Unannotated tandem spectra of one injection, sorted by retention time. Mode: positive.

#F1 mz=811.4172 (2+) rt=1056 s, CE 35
308.1945 <3> / 666.1150 <24> / 666.9439 <4> / 679.7183 <28> / 680.4308 <48> / 713.9453 <2> / 722.6247 <17> / 723.4572 <4> /
727.6766 <4> / 728.2954 <3> / 736.6043 <100> / 737.4510 <18> / 780.2471 <2> / 787.8140 <5> / 788.5568 <12> / 793.1254 <6> /
794.0583 <2> / 994.4311 <4> / 995.4604 <4> / 1065.4188 <10> / 1066.3855 <5> / 1067.4457 <2> / 1164.4133 <15> / 1165.4648 <14> /
1166.5746 <5> / 1221.4893 <7> / 1222.4683 <10> / 1223.5253 <4>

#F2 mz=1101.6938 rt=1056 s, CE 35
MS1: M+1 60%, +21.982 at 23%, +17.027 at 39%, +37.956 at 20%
339.1468 <6> / 372.2660 <3> / 391.1526 <3> / 485.2430 <15> / 486.2715 <7> / 504.3022 <6> / 514.2761 <3> / 536.2851 <3> /
598.2926 <3> / 607.2616 <10> / 632.1301 <5> / 637.5873 <2> / 647.3234 <26> / 665.2019 <100> / 745.1583 <2> / 834.0804 <4> /
891.3674 <4> / 892.2521 <4> / 970.4280 <4> / 988.6235 <3> / 1042.8625 <3> / 1043.4988 <12> / 1083.5636 <26>

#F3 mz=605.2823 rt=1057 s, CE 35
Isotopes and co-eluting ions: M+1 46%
229.1155 <44> / 245.1568 <6> / 271.1080 <4> / 325.1458 <3> / 326.2866 <4> / 361.2264 <100> / 393.2638 <3> / 458.2282 <11> /
473.1994 <62> / 515.2818 <13> / 551.1188 <3> / 569.2753 <2>

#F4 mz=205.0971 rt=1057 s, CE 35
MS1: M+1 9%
188.0791 <100>

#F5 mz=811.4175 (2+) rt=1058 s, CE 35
308.2019 <4> / 657.5773 <2> / 666.0674 <21> / 666.8104 <5> / 680.0324 <60> / 680.9040 <13> / 722.5977 <15> / 723.4235 <5> /
727.6238 <7> / 728.5032 <3> / 736.5905 <100> / 737.4523 <16> / 780.3646 <2> / 787.7440 <7> / 788.4940 <9> / 793.1009 <8> /
794.0460 <4> / 994.3823 <4> / 995.3853 <3> / 1065.3684 <8> / 1066.4963 <5> / 1136.5070 <2> / 1164.5007 <19> / 1165.4945 <16> /
1166.4532 <5> / 1221.4973 <9> / 1222.4246 <10>

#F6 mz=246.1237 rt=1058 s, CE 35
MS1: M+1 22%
146.1506 <9> / 148.1737 <2> / 150.0851 <2> / 167.0951 <11> / 170.0069 <6> / 171.1422 <13> / 175.2235 <7> / 176.9851 <9> /
182.1334 <2> / 200.2171 <9> / 202.0853 <11> / 204.0103 <100> / 205.0517 <24> / 207.9068 <3> / 209.1874 <16> / 211.2180 <9> /
218.2761 <12> / 219.1406 <3> / 225.8125 <7> / 228.0314 <43> / 229.1341 <30> / 240.1750 <7>

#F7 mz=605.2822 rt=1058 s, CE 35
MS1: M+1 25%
229.2255 <50> / 245.0843 <5> / 271.2089 <6> / 325.2032 <3> / 326.2563 <4> / 358.2775 <3> / 361.1439 <100> / 393.2091 <4> /
458.2227 <8> / 473.2364 <57> / 515.2173 <12> / 551.2281 <3>

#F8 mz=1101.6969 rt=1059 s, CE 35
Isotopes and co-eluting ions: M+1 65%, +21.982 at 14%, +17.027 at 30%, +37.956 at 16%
339.1971 <6> / 372.2360 <2> / 391.3264 <4> / 485.2750 <12> / 486.1595 <7> / 504.3004 <2> / 514.1849 <4> / 579.3022 <2> /
607.2988 <11> / 619.3068 <2> / 632.2805 <4> / 647.2283 <22> / 665.2917 <100> / 745.2271 <3> / 891.4575 <5> / 892.3333 <6> /
988.3756 <5> / 1042.8398 <2> / 1043.4563 <18> / 1073.5259 <3> / 1083.5874 <24>

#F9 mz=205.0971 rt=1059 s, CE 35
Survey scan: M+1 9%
188.1196 <100>

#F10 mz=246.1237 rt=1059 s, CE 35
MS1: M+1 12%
104.9800 <5> / 113.1460 <7> / 114.1350 <11> / 119.1249 <13> / 123.1597 <3> / 127.0339 <5> / 146.1023 <14> / 148.9892 <8> /
169.9189 <3> / 172.0009 <25> / 175.9366 <7> / 180.1566 <4> / 182.1064 <5> / 187.1979 <5> / 188.0883 <5> / 189.8680 <4> /
193.0909 <6> / 195.0635 <8> / 202.1735 <11> / 204.0516 <100> / 204.8852 <37> / 209.1534 <17> / 213.8392 <4> / 215.1266 <4> /
218.1902 <59> / 219.1924 <6> / 228.1662 <50> / 229.2609 <22>

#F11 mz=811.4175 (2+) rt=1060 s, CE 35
308.2204 <3> / 421.2347 <2> / 666.0790 <23> / 666.9520 <4> / 671.1791 <2> / 680.0707 <68> / 680.8755 <10> / 681.5050 <3> /
722.2939 <10> / 723.1270 <12> / 727.5940 <7> / 728.4859 <2> / 736.5300 <100> / 737.3988 <18> / 788.0276 <14> / 788.9540 <3> /
793.2574 <8> / 794.1249 <3> / 994.4041 <5> / 995.5018 <2> / 1065.3704 <6> / 1066.4412 <5> / 1164.4514 <21> / 1165.4109 <13> /
1166.4861 <5> / 1221.5035 <9> / 1222.5126 <8> / 1223.4321 <3>

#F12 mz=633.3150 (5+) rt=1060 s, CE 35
587.9186 <6> / 591.5962 <5> / 592.9146 <6> / 594.0027 <23> / 596.2610 <12> / 597.4558 <45> / 599.4984 <8> / 603.3972 <7> /
606.9869 <8> / 610.7596 <13> / 615.8748 <9> / 617.4681 <6> / 619.0934 <8> / 620.9150 <16> / 696.0350 <6> / 709.1961 <7> /
713.4319 <25> / 716.4777 <6> / 717.8730 <92> / 718.9163 <5> / 720.5351 <13> / 721.7256 <7> / 726.0550 <8> / 730.2999 <10> /
734.3422 <8> / 737.4139 <7> / 738.5306 <5> / 742.1766 <13> / 744.8721 <6> / 745.6276 <13> / 746.5235 <100> / 748.8725 <13> /
754.3358 <5> / 762.8902 <11> / 765.5253 <7> / 769.4308 <5>

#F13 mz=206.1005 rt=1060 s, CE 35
188.0912 <100> / 189.1501 <25>

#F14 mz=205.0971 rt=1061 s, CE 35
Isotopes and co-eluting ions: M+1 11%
188.0744 <100>

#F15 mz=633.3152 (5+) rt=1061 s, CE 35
574.4218 <4> / 590.3213 <5> / 593.6963 <13> / 596.7726 <10> / 597.5392 <49> / 598.3467 <5> / 600.4146 <4> / 603.4380 <9> /
606.9987 <9> / 610.6042 <8> / 614.4570 <8> / 615.8930 <4> / 617.3790 <6> / 619.2060 <5> / 621.0345 <13> / 622.5146 <5> /
695.8270 <6> / 706.8046 <4> / 708.9832 <5> / 713.5523 <17> / 716.1152 <5> / 717.2784 <9> / 717.9510 <65> / 719.1223 <6> /
720.7867 <6> / 730.8205 <5> / 734.5314 <6> / 740.8105 <6> / 741.9664 <10> / 745.2608 <12> / 746.5247 <100> / 749.1138 <7> /
762.9743 <9> / 765.4254 <4> / 767.4460 <4> / 769.8144 <6>

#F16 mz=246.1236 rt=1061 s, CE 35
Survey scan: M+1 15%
117.9251 <4> / 144.9522 <5> / 146.1846 <44> / 156.1781 <10> / 166.1245 <7> / 169.8099 <6> / 171.0580 <12> / 172.0137 <3> /
174.1167 <5> / 176.0478 <5> / 186.7903 <8> / 188.8862 <7> / 190.0617 <10> / 199.0946 <4> / 201.2271 <3> / 204.0537 <100> /
205.0270 <41> / 209.9237 <13> / 211.0421 <2> / 215.1467 <8> / 215.9543 <3> / 217.0054 <22> / 222.9813 <10> / 225.2346 <10> /
226.0063 <6> / 228.2539 <32> / 229.1666 <20> / 231.2298 <30> / 237.2993 <27>

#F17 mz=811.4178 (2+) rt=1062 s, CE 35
308.1046 <2> / 439.4500 <3> / 456.2688 <3> / 666.0926 <26> / 666.9728 <5> / 671.1826 <3> / 679.8238 <39> / 680.5096 <51> /
722.6271 <15> / 723.6179 <4> / 727.8763 <7> / 736.5557 <100> / 737.4581 <19> / 788.1221 <17> / 788.8875 <3> / 793.1480 <11> /
794.0251 <4> / 994.4659 <6> / 995.4548 <2> / 1065.3602 <8> / 1066.3315 <5> / 1164.4679 <21> / 1165.5332 <17> / 1166.4954 <4> /
1221.4830 <11> / 1222.4712 <8> / 1223.4888 <4>

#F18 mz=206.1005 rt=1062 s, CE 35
188.0986 <100> / 189.0704 <48>

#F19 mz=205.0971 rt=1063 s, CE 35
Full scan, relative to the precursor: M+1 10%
188.0933 <100>

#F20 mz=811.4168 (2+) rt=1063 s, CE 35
308.2024 <3> / 439.2301 <2> / 665.6995 <7> / 666.3207 <15> / 666.9396 <6> / 671.4545 <2> / 680.0799 <59> / 680.9188 <14> /
722.2892 <7> / 722.9764 <18> / 727.4349 <4> / 728.0701 <3> / 728.8276 <2> / 736.6572 <100> / 737.3718 <21> / 737.9753 <3> /
788.3203 <19> / 792.7537 <3> / 793.5703 <6> / 994.5665 <5> / 995.5861 <3> / 1065.3555 <6> / 1066.4127 <8> / 1067.4747 <2> /
1164.4875 <16> / 1165.4926 <17> / 1166.5674 <4> / 1221.6421 <9> / 1222.5061 <8> / 1223.6351 <4>

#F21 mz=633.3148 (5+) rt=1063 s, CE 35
571.1861 <4> / 574.5153 <5> / 577.3770 <4> / 580.9315 <5> / 593.9855 <16> / 596.2316 <8> / 596.9416 <4> / 597.5687 <31> /
599.5194 <5> / 603.6205 <5> / 606.9224 <8> / 610.8468 <15> / 614.5053 <10> / 617.6599 <6> / 619.6936 <5> / 620.9973 <10> /
622.9085 <4> / 670.3908 <4> / 702.0839 <4> / 713.1380 <7> / 713.9473 <10> / 717.9119 <79> / 719.0922 <6> / 720.7497 <10> /
730.5413 <11> / 734.3317 <6> / 737.9054 <7> / 741.0056 <7> / 742.1085 <16> / 746.5406 <100> / 749.4835 <4> / 762.9617 <10> /
763.6358 <5> / 765.2175 <6> / 767.6594 <4> / 769.6771 <8>

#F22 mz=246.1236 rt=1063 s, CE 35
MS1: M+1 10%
132.0946 <10> / 139.1538 <3> / 140.1605 <9> / 142.9821 <5> / 158.0239 <6> / 160.1731 <15> / 169.1436 <8> / 170.9928 <11> /
172.0260 <9> / 177.2063 <6> / 182.1164 <5> / 187.0701 <6> / 200.0504 <16> / 204.1186 <100> / 205.0127 <30> / 208.0910 <16> /
211.0290 <13> / 216.2735 <5> / 218.1644 <37> / 221.8672 <47> / 223.1969 <14> / 226.2765 <10> / 227.0763 <6> / 228.1398 <41> /
228.7670 <7> / 230.7367 <12>

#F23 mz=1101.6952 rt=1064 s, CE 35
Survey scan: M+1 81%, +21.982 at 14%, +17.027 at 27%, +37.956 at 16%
339.1688 <6> / 391.2221 <5> / 485.3405 <17> / 486.3078 <10> / 504.2104 <6> / 514.2102 <5> / 536.1768 <2> / 607.3278 <8> /
619.3746 <2> / 632.2413 <4> / 637.3593 <2> / 647.3103 <26> / 665.1972 <100> / 712.3063 <3> / 745.2212 <2> / 891.4052 <5> /
892.4626 <9> / 970.3030 <4> / 988.3846 <3> / 1043.3523 <15> / 1083.4587 <23>

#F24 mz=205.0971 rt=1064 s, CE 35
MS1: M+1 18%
188.0888 <100>

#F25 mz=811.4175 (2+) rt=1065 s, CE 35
439.1290 <2> / 538.1993 <2> / 665.8123 <7> / 666.4940 <23> / 671.4708 <3> / 679.7838 <25> / 680.4560 <62> / 681.3953 <5> /
722.6856 <19> / 723.5102 <6> / 727.9927 <6> / 729.0553 <3> / 736.6010 <100> / 737.4547 <21> / 780.2516 <3> / 787.7137 <8> /
788.4642 <14> / 793.2047 <6> / 793.8638 <5> / 994.4922 <3> / 995.4776 <4> / 1065.3782 <8> / 1066.5100 <7> / 1164.4646 <18> /
1165.4849 <17> / 1166.5867 <6> / 1221.5540 <7> / 1222.5542 <15> / 1223.5223 <3>

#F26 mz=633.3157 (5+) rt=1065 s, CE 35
574.6513 <6> / 588.2578 <4> / 592.9926 <4> / 594.0593 <20> / 596.4062 <9> / 597.5665 <50> / 599.9826 <7> / 603.5466 <10> /
607.2800 <9> / 608.9676 <6> / 610.7311 <15> / 614.2787 <9> / 615.7502 <12> / 617.6323 <12> / 619.4643 <7> / 620.9998 <19> /
709.3679 <5> / 713.3678 <11> / 714.0490 <5> / 716.0411 <6> / 717.9495 <78> / 719.0663 <5> / 720.1825 <6> / 720.8365 <6> /
730.1094 <4> / 730.8294 <7> / 734.1856 <7> / 739.0035 <8> / 741.6407 <5> / 742.3377 <11> / 745.2811 <13> / 746.5210 <100> /
749.4241 <4> / 758.8054 <6> / 763.2745 <8> / 769.7902 <7>

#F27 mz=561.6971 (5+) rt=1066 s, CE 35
502.2929 <10> / 526.2130 <7> / 534.7307 <11> / 538.7850 <5> / 539.6331 <13> / 597.5647 <5> / 613.5090 <7> / 614.5091 <12> /
623.4370 <5> / 634.9462 <7> / 639.4785 <7> / 643.4711 <5> / 644.3554 <9> / 647.4374 <40> / 651.7764 <81> / 658.2845 <8> /
659.4476 <7> / 660.0783 <10> / 661.7870 <29> / 664.3792 <53> / 668.0066 <13> / 668.8646 <100> / 672.1352 <5> / 676.6624 <12> /
679.2516 <5> / 680.2903 <5> / 697.5563 <12> / 744.6140 <10> / 767.2034 <5> / 777.1682 <9> / 815.4765 <8> / 818.7665 <7> /
824.4446 <11> / 825.2304 <6> / 858.1876 <6> / 913.5021 <5>

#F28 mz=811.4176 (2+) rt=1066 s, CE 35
308.1812 <4> / 439.1497 <2> / 538.2355 <2> / 657.6471 <2> / 666.0563 <25> / 666.9786 <5> / 671.2714 <3> / 680.0170 <70> /
681.0110 <12> / 722.3334 <10> / 723.1025 <10> / 727.6049 <6> / 728.4412 <2> / 736.5229 <100> / 737.4171 <16> / 788.0752 <19> /
789.0200 <4> / 793.1249 <10> / 794.1226 <4> / 994.3332 <4> / 995.4463 <4> / 1065.3838 <10> / 1066.4703 <6> / 1164.4714 <22> /
1165.5076 <14> / 1166.4749 <3> / 1221.5212 <11> / 1222.5365 <8> / 1223.5645 <3>

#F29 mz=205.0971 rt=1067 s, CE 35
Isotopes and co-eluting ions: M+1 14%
188.0537 <100>

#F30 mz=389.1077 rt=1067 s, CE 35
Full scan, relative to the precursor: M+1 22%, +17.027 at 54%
150.1502 <10> / 151.9431 <31> / 167.0549 <10> / 187.1598 <11> / 190.2161 <12> / 196.1384 <31> / 198.1767 <15> / 227.2057 <17> /
237.9475 <18> / 242.1639 <14> / 245.1096 <21> / 246.9146 <8> / 255.0822 <43> / 256.0718 <14> / 257.0675 <20> / 269.1857 <10> /
286.2150 <9> / 299.1312 <18> / 308.9742 <20> / 313.0597 <21> / 315.0811 <10> / 316.3890 <14> / 325.2227 <14> / 327.1870 <34> /
340.1245 <24> / 343.3704 <43> / 345.3384 <27> / 347.1929 <18> / 351.8691 <21> / 353.1172 <10> / 357.0142 <44> / 365.8341 <30> /
371.1187 <100> / 374.1991 <42> / 376.3637 <32> / 377.4091 <12>

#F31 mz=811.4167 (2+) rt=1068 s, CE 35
308.2039 <3> / 456.2416 <2> / 666.0920 <23> / 667.0482 <4> / 680.0690 <63> / 681.0482 <10> / 722.6199 <18> / 723.4073 <4> /
727.6392 <7> / 728.4885 <2> / 736.5581 <100> / 737.4358 <14> / 780.3387 <2> / 787.7534 <6> / 788.4390 <10> / 792.7104 <3> /
793.4933 <9> / 794.4254 <2> / 994.3965 <4> / 995.4457 <3> / 1065.4502 <8> / 1066.4598 <6> / 1164.4834 <17> / 1165.4769 <14> /
1166.5725 <3> / 1221.4845 <9> / 1222.4918 <8> / 1223.4989 <2>

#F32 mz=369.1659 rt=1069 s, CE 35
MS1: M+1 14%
164.1284 <3> / 182.1756 <32> / 308.1995 <2> / 327.2215 <2> / 333.2051 <2> / 336.8870 <16> / 351.1320 <100>

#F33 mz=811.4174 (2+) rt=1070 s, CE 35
308.2064 <3> / 533.4612 <2> / 666.1057 <19> / 667.0080 <4> / 671.1677 <2> / 680.0218 <67> / 680.8923 <14> / 722.3051 <6> /
723.0880 <13> / 727.6051 <7> / 728.4163 <3> / 736.5388 <100> / 737.3976 <25> / 787.7497 <6> / 788.4302 <8> / 793.2027 <9> /
794.0212 <3> / 994.3607 <6> / 995.4017 <2> / 1065.4216 <9> / 1066.4927 <8> / 1164.5568 <20> / 1165.5173 <15> / 1166.5305 <5> /
1221.6104 <10> / 1222.5005 <9> / 1223.5593 <4>

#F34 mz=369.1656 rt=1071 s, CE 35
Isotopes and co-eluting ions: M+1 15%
182.0592 <31> / 325.1832 <3> / 333.1838 <3> / 336.7633 <22> / 351.1129 <100>

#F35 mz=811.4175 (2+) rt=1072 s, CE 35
308.2623 <5> / 421.3200 <3> / 456.1931 <3> / 533.4145 <2> / 538.2791 <3> / 611.5381 <3> / 657.1312 <2> / 666.1223 <30> /
666.9550 <7> / 671.5367 <5> / 680.0842 <100> / 681.0159 <11> / 713.6886 <2> / 722.6923 <23> / 723.4438 <4> / 727.2707 <4> /
728.1953 <8> / 736.2862 <62> / 736.9992 <93> / 737.8531 <4> / 788.0706 <18> / 788.9689 <5> / 793.0984 <8> / 793.9065 <7> /
994.3417 <5> / 995.4207 <3> / 1065.4263 <10> / 1066.4576 <7> / 1067.4307 <3> / 1164.4525 <23> / 1165.4380 <20> / 1166.4338 <5> /
1221.3888 <12> / 1222.5153 <12> / 1223.6067 <4>

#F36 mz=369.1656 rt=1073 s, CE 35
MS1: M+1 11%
182.0864 <18> / 230.1257 <3> / 295.0164 <3> / 305.1962 <2> / 307.0840 <3> / 308.1319 <5> / 309.0880 <3> / 323.1394 <3> /
324.3080 <9> / 325.1944 <11> / 327.1898 <26> / 328.2894 <11> / 332.9166 <5> / 336.6984 <16> / 341.2763 <2> / 346.3000 <2> /
351.1021 <100> / 352.2492 <5> / 358.0852 <8> / 359.8637 <10>

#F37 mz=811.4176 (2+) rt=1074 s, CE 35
308.0965 <3> / 456.2328 <3> / 666.1037 <22> / 666.9990 <4> / 671.8577 <2> / 679.7438 <39> / 680.4265 <51> / 681.4576 <3> /
722.6434 <17> / 723.4400 <4> / 727.7866 <7> / 728.6132 <2> / 736.6050 <100> / 737.4131 <19> / 787.7727 <7> / 788.5257 <14> /
793.0501 <10> / 794.0482 <5> / 994.3748 <3> / 995.4214 <3> / 1065.4224 <7> / 1066.4252 <9> / 1164.4924 <21> / 1165.4338 <17> /
1166.4989 <6> / 1221.5182 <11> / 1222.5054 <8> / 1223.4978 <3>

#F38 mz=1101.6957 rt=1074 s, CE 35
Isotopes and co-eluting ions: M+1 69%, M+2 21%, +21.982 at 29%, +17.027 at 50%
339.2134 <5> / 357.1978 <2> / 391.2336 <4> / 485.3312 <13> / 486.3176 <8> / 504.2616 <5> / 514.0862 <3> / 536.0349 <3> /
598.3998 <3> / 607.3525 <13> / 619.2784 <3> / 632.2555 <4> / 646.7303 <3> / 647.3488 <27> / 665.2388 <100> / 745.2992 <3> /
833.3694 <2> / 859.4083 <3> / 891.3137 <5> / 892.3970 <4> / 970.4329 <4> / 988.3479 <3> / 1042.7534 <3> / 1043.4264 <18> /
1083.0225 <3> / 1083.6353 <22>

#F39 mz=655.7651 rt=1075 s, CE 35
231.2335 <15> / 248.0155 <6> / 296.9701 <8> / 328.2099 <17> / 409.7515 <28> / 460.2173 <97> / 462.2491 <30> / 474.5327 <23> /
479.2604 <18> / 481.3849 <15> / 482.0775 <11> / 493.3234 <15> / 498.8262 <11> / 506.7354 <11> / 511.3875 <18> / 526.7107 <16> /
527.3569 <10> / 534.1127 <100> / 535.1311 <15> / 535.9727 <7> / 539.9620 <14> / 540.6315 <8> / 554.2988 <8> / 578.1979 <7> /
584.7639 <11> / 598.9971 <9> / 609.2459 <8> / 610.4466 <14> / 612.1074 <13> / 623.1788 <9> / 627.9447 <26> / 636.1524 <41> /
637.3661 <31> / 638.3474 <10> / 641.9180 <8> / 644.0605 <12>

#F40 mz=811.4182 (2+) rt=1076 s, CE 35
308.2567 <3> / 456.2266 <2> / 538.2009 <2> / 658.0673 <2> / 666.0671 <28> / 666.8998 <4> / 680.0654 <64> / 680.9328 <14> /
722.6228 <18> / 723.4494 <3> / 727.4030 <3> / 728.0781 <4> / 736.5442 <100> / 737.4368 <24> / 787.7830 <7> / 788.4990 <9> /
793.1163 <9> / 794.1195 <6> / 994.3057 <4> / 1065.3159 <8> / 1066.4521 <5> / 1136.6688 <2> / 1164.4790 <22> / 1165.4982 <17> /
1166.4615 <4> / 1221.4788 <10> / 1222.4984 <10> / 1223.5913 <3>

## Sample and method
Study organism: Spinacia oleracea
Instrument: LTQ-FT (Thermo Fisher Scientific)
This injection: treatment: no film; tissue: leaf; cultivar: Wasesaradaakari; organism: Spinacia oleracea
